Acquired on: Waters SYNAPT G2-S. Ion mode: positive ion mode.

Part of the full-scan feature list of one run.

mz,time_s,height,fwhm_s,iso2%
156.102,38,1.8e3,10,-
332.097,38,8.6e2,7,-
306.119,38,6.1e2,11,-
200.128,38,6.0e2,6,-
152.032,38,5.7e2,7,-
321.130,38,4.2e2,5,-
167.093,39,6.9e3,4,-
252.972,39,4.8e3,5,-
172.061,39,3.2e3,4,-
343.064,39,2.6e3,6,-
261.145,39,2.4e3,8,-
138.092,39,2.3e3,4,-
268.946,39,2.3e3,6,-
236.998,39,2.1e3,9,-
139.098,39,1.8e3,4,-
273.155,39,1.8e3,5,-
260.087,39,1.4e3,4,-
426.063,39,1.2e3,9,-
319.151,39,1.1e3,8,-
301.043,39,8.3e2,9,-
147.076,39,5.7e2,5,-
393.982,40,6.2e3,3,-
230.990,40,5.8e3,3,-
361.172,40,5.4e3,4,-
615.035,40,3.9e3,3,-
133.061,40,3.2e3,4,-
154.098,40,3.0e3,3,-
180.000,40,2.1e3,6,-
389.020,40,1.7e3,8,-
111.008,40,1.7e3,3,-
437.973,40,1.4e3,5,-
438.980,40,1.4e3,5,-
173.056,40,5.6e2,6,-
213.087,41,7.4e3,5,-
210.060,41,6.6e3,6,-
186.022,41,6.6e3,4,-
250.038,41,6.3e3,6,-
204.033,41,3.0e3,7,-
195.076,41,2.0e3,8,-
391.026,41,1.8e3,6,-
298.114,41,1.7e3,6,-
214.071,41,1.5e3,7,-
258.097,41,1.5e3,9,-
201.956,41,1.1e3,5,-
375.053,41,1.1e3,3,-
415.965,41,6.4e2,7,-
199.043,41,5.0e2,7,-
269.125,42,7.3e3,5,-
128.082,42,7.0e3,5,-
200.103,42,6.8e3,5,-
179.046,42,6.4e3,3,-
104.071,42,6.0e3,5,-
269.075,42,4.8e3,5,-
337.089,42,4.7e3,4,-
125.035,42,4.6e3,3,-
342.119,42,3.7e3,4,-
157.098,42,3.5e3,5,-
175.120,42,2.2e3,6,-
151.051,42,2.2e3,4,-
156.077,42,2.2e3,4,-
111.056,42,2.1e3,7,-
129.066,42,2.0e3,6,-
113.071,42,1.1e3,5,-
253.079,42,1.1e3,4,-
148.040,42,9.8e2,8,-
347.095,42,8.2e2,9,-
145.050,43,7.5e3,4,-
156.066,43,7.4e3,3,-
262.129,43,7.3e3,3,-
245.150,43,6.9e3,3,-
302.086,43,6.7e3,3,-
331.161,43,6.1e3,3,-
121.040,43,6.0e3,7,-
226.082,43,5.8e3,4,-
330.118,43,5.3e3,3,-
351.159,43,5.3e3,4,-
112.051,43,4.9e3,5,-
168.066,43,4.1e3,4,-
142.087,43,3.7e3,4,-
248.113,43,2.9e3,4,-
172.097,43,2.8e3,5,-
291.105,43,2.7e3,4,-
203.140,43,2.6e3,5,-
152.071,43,2.5e3,4,-
185.092,43,2.5e3,6,-
276.108,43,2.3e3,4,-
154.087,43,2.1e3,4,-
154.051,43,2.1e3,4,-
166.087,43,2.0e3,5,-
216.123,43,2.0e3,4,-
242.113,43,1.8e3,6,-
219.134,43,1.7e3,6,-
125.071,43,1.5e3,7,-
154.062,43,1.5e3,5,-
124.040,43,1.5e3,4,-
244.092,43,1.2e3,6,-
106.029,43,1.0e3,6,-
190.108,43,1.0e3,6,-
108.045,43,9.2e2,5,-
300.120,43,8.6e2,4,-
212.092,43,8.5e2,6,-
349.161,43,8.4e2,6,-
184.097,43,8.2e2,8,-
348.071,43,6.3e2,6,-
239.102,43,5.2e2,9,-
155.082,44,7.5e3,4,-
290.123,44,7.3e3,7,-
138.055,44,4.8e3,4,-
124.051,44,3.9e3,7,-
491.087,44,3.1e3,4,-
195.113,44,2.8e3,5,-
244.118,44,2.5e3,4,-
243.098,44,2.5e3,3,-
453.125,44,2.4e3,4,-
226.069,44,2.2e3,4,-
272.113,44,2.2e3,6,-
429.079,44,2.1e3,7,-
393.100,44,2.1e3,4,-
413.106,44,2.1e3,4,-
127.087,44,1.9e3,5,-
409.073,44,1.8e3,4,-
394.074,44,1.8e3,4,-
198.037,44,1.6e3,6,-
186.113,44,1.5e3,6,-
319.161,44,1.5e3,6,-
246.134,44,1.2e3,4,-
203.103,44,1.2e3,5,-
137.061,44,1.1e3,5,-
112.088,44,1.0e3,8,-
288.108,44,1.0e3,5,-
197.092,44,1.0e3,8,-
210.088,44,5.0e2,4,-
364.063,45,7.0e3,6,-
144.066,45,4.1e3,4,-
408.053,45,2.6e3,6,-
283.042,45,2.5e3,6,-
186.076,45,1.6e3,4,-
188.092,45,1.5e3,5,-
329.144,45,1.2e3,6,-
238.073,45,1.1e3,14,-
241.032,45,1.1e3,4,-
135.029,45,9.9e2,5,-
182.093,45,9.9e2,4,-
314.037,45,8.7e2,5,-
136.038,45,8.6e2,5,-
375.151,45,7.0e2,6,-
446.152,45,6.6e2,8,-
243.044,45,6.4e2,12,-
122.060,46,4.8e3,5,-
144.114,46,4.2e3,5,-
208.064,46,3.3e3,3,-
169.061,46,3.2e3,4,-
162.059,46,3.2e3,3,-
303.156,46,3.1e3,4,-
330.060,46,2.6e3,3,-
196.073,46,2.4e3,7,-
533.220,46,2.3e3,5,-
246.108,46,2.0e3,4,-
353.084,46,1.9e3,4,-
404.998,46,1.6e3,8,-
110.060,46,1.5e3,6,-
124.076,46,1.5e3,5,-
146.082,46,1.5e3,7,-
134.060,46,1.4e3,4,-
152.035,46,7.0e2,4,-
214.108,46,6.6e2,9,-
354.115,46,4.5e2,7,-
224.091,47,6.3e3,7,-
230.114,47,6.1e3,8,-
127.060,47,3.4e3,4,-
135.006,47,2.1e3,4,-
231.145,47,1.3e3,9,-
197.006,47,1.0e3,13,-
244.129,47,1.0e3,11,-
181.098,47,9.7e2,12,-
288.102,47,7.0e2,6,-
162.077,47,5.9e2,4,-
372.129,47,5.5e2,8,-
254.105,47,5.2e2,9,-
274.092,47,4.4e2,18,-
167.119,47,4.4e2,6,-
159.077,48,7.2e3,4,-
113.024,48,6.5e3,6,-
294.101,48,5.5e3,6,-
327.012,48,4.7e3,6,-
501.121,48,2.8e3,4,-
517.096,48,2.7e3,5,-
271.140,48,2.6e3,3,-
496.166,48,2.3e3,4,-
316.103,48,2.2e3,5,-
220.130,48,2.0e3,5,-
115.087,48,1.9e3,4,-
218.114,48,1.4e3,5,-
246.042,48,9.3e2,5,-
177.032,48,6.5e2,4,-
391.018,48,5.6e2,8,-
277.093,48,5.3e2,7,-
158.129,49,5.0e3,5,-
171.113,49,4.8e3,6,-
443.116,49,4.7e3,5,-
370.074,49,3.4e3,5,-
430.199,49,3.3e3,5,-
459.090,49,3.1e3,5,-
227.103,49,3.0e3,13,-
203.139,49,2.9e3,5,-
152.057,49,2.8e3,7,-
179.118,49,2.7e3,7,-
166.050,49,2.6e3,5,-
240.134,49,2.4e3,4,-
227.091,49,2.3e3,6,-
273.181,49,1.8e3,6,-
388.055,49,1.5e3,7,-
359.029,49,1.2e3,4,-
180.088,49,1.0e3,5,-
177.055,49,1.0e3,6,-
218.139,49,8.8e2,4,-
197.081,49,7.1e2,9,-
228.027,49,7.1e2,5,-
206.047,49,6.5e2,7,-
198.992,49,5.3e2,7,-
272.074,49,3.8e2,6,-
184.108,51,7.1e3,7,-
456.153,51,4.7e3,4,-
243.098,51,3.9e3,4,-
319.096,51,3.8e3,7,-
217.119,51,3.5e3,6,-
474.164,51,3.4e3,5,-
313.139,51,2.3e3,6,-
242.064,51,2.2e3,6,-
275.160,51,2.1e3,5,-
253.082,51,2.1e3,8,-
208.060,51,1.9e3,6,-
186.022,51,1.7e3,6,-
373.008,51,1.6e3,5,-
199.021,51,1.5e3,8,-
210.077,51,1.4e3,7,-
204.087,51,1.2e3,6,-
148.061,51,1.0e3,8,-
140.034,51,1.0e3,8,-
199.107,51,8.9e2,11,-
220.061,51,8.1e2,10,-
203.051,51,5.9e2,6,-
204.033,51,5.4e2,9,-
202.072,51,5.3e2,7,-
224.106,51,4.9e2,11,-
383.095,52,5.7e3,3,-
167.071,52,5.3e3,5,-
180.052,52,5.2e3,9,-
399.069,52,4.4e3,4,-
256.082,52,3.2e3,6,-
138.092,52,3.1e3,3,-
326.124,52,2.2e3,4,-
198.088,52,1.6e3,6,-
253.119,52,1.4e3,6,-
149.060,52,6.7e2,5,-
280.095,52,6.3e2,8,-
198.113,52,6.1e2,11,-
327.032,52,5.8e2,7,-
147.044,53,6.9e3,4,-
220.083,53,4.1e3,3,-
233.114,53,3.3e3,8,-
184.060,53,3.0e3,8,-
164.057,53,1.8e3,5,-
112.040,53,1.6e3,7,-
260.076,53,1.5e3,7,-
472.146,53,9.6e2,7,-
343.165,53,5.4e2,9,-
118.087,53,4.9e2,7,-
209.128,53,4.7e2,5,-
358.112,53,3.6e2,10,-
151.087,53,3.5e2,9,-
215.103,54,7.0e3,4,-
156.066,54,4.6e3,4,-
180.102,54,4.2e3,9,-
289.139,54,4.1e3,5,-
122.025,54,3.3e3,9,-
225.086,54,3.2e3,4,-
284.024,54,2.6e3,4,-
354.079,54,1.9e3,4,-
100.076,54,1.8e3,7,-
197.092,54,1.7e3,3,-
242.158,54,1.6e3,13,-
143.082,54,1.5e3,7,-
154.098,54,1.4e3,9,-
179.081,54,1.4e3,4,-
226.107,54,1.3e3,4,-
201.123,54,1.2e3,4,-
152.107,54,1.1e3,6,-
370.052,54,9.9e2,7,-
350.181,54,8.6e2,5,-
332.096,54,8.2e2,7,-
319.150,54,7.7e2,3,-
295.104,54,7.6e2,6,-
178.049,54,6.3e2,9,-
275.124,54,5.8e2,7,-
303.068,54,5.5e2,6,-
288.107,54,5.5e2,9,-
402.129,54,4.9e2,7,-
300.105,54,4.7e2,9,-
142.050,55,7.4e3,6,-
177.103,55,6.9e3,3,-
261.145,55,5.8e3,5,-
315.166,55,5.3e3,3,-
158.129,55,2.9e3,4,-
156.981,55,2.8e3,4,-
134.082,55,2.5e3,6,-
170.045,55,2.3e3,5,-
124.040,55,2.1e3,6,-
143.035,55,1.9e3,4,-
223.021,55,1.8e3,4,-
227.139,55,1.7e3,6,-
210.038,55,1.7e3,7,-
329.146,55,1.7e3,5,-
209.093,55,1.5e3,5,-
195.027,55,1.3e3,4,-
185.092,55,1.3e3,4,-
341.048,55,1.1e3,3,-
241.082,55,9.9e2,6,-
259.093,55,8.9e2,5,-
123.092,55,3.6e2,7,-
297.058,56,7.5e3,3,-
269.111,56,5.7e3,5,-
229.119,56,5.3e3,4,-
191.037,56,4.3e3,4,-
187.108,56,4.2e3,4,-
169.098,56,3.4e3,4,-
119.017,56,3.3e3,4,-
286.140,56,3.0e3,4,-
198.075,56,2.8e3,4,-
113.024,56,2.7e3,3,-
285.085,56,2.7e3,4,-
398.068,56,2.7e3,4,-
208.064,56,2.5e3,6,-
124.076,56,2.4e3,4,-
183.113,56,2.2e3,5,-
158.082,56,2.0e3,5,-
270.110,56,1.9e3,9,-
141.102,56,1.7e3,3,-
145.050,56,1.6e3,4,-
176.092,56,1.5e3,5,-
211.108,56,1.4e3,9,-
359.037,56,8.0e2,9,-
230.045,56,7.6e2,4,-
190.051,56,7.4e2,14,-
227.066,56,7.3e2,7,-
247.129,56,6.6e2,5,-
310.101,56,6.6e2,7,-
224.102,56,5.7e2,6,-
506.187,56,4.6e2,5,-
221.092,57,2.4e3,3,-
228.086,57,1.7e3,5,-
483.087,57,1.6e3,3,-
136.061,57,1.6e3,4,-
259.075,57,1.6e3,5,-
288.119,57,1.2e3,10,-
196.097,57,1.2e3,6,-
605.168,57,1.1e3,3,-
355.063,57,6.8e2,7,-
162.077,57,5.9e2,6,-
298.058,57,4.2e2,8,-
283.140,58,4.9e3,3,-
184.108,58,2.9e3,3,-
258.108,58,2.8e3,3,-
148.076,58,2.8e3,4,-
370.172,58,2.1e3,5,-
421.085,58,1.9e3,4,-
139.050,58,1.7e3,4,-
515.208,58,1.6e3,3,-
110.061,58,1.5e3,4,-
162.056,58,1.4e3,7,-
256.081,58,1.0e3,5,-
137.071,58,1.0e3,7,-
247.069,58,7.6e2,4,-
256.119,58,7.1e2,8,-
317.171,58,5.7e2,7,-
143.119,58,5.1e2,5,-
291.155,58,4.9e2,5,-
342.059,58,4.7e2,7,-
465.075,58,4.6e2,8,-
313.152,58,3.9e2,6,-
304.103,59,7.5e3,4,-
226.119,59,2.1e3,5,-
264.054,59,2.1e3,4,-
200.038,59,1.3e3,5,-
386.987,59,8.7e2,4,-
218.047,59,7.5e2,8,-
610.199,59,6.1e2,4,-
375.022,59,5.5e2,4,-
285.102,60,7.4e3,3,-
303.992,60,5.2e3,3,-
185.092,60,3.3e3,4,-
303.111,60,3.1e3,5,-
167.081,60,2.3e3,4,-
282.011,60,2.0e3,3,-
341.948,60,2.0e3,3,-
149.071,60,1.8e3,6,-
270.095,60,1.6e3,4,-
245.124,60,1.4e3,14,-
624.202,60,1.4e3,3,-
194.081,60,1.3e3,6,-
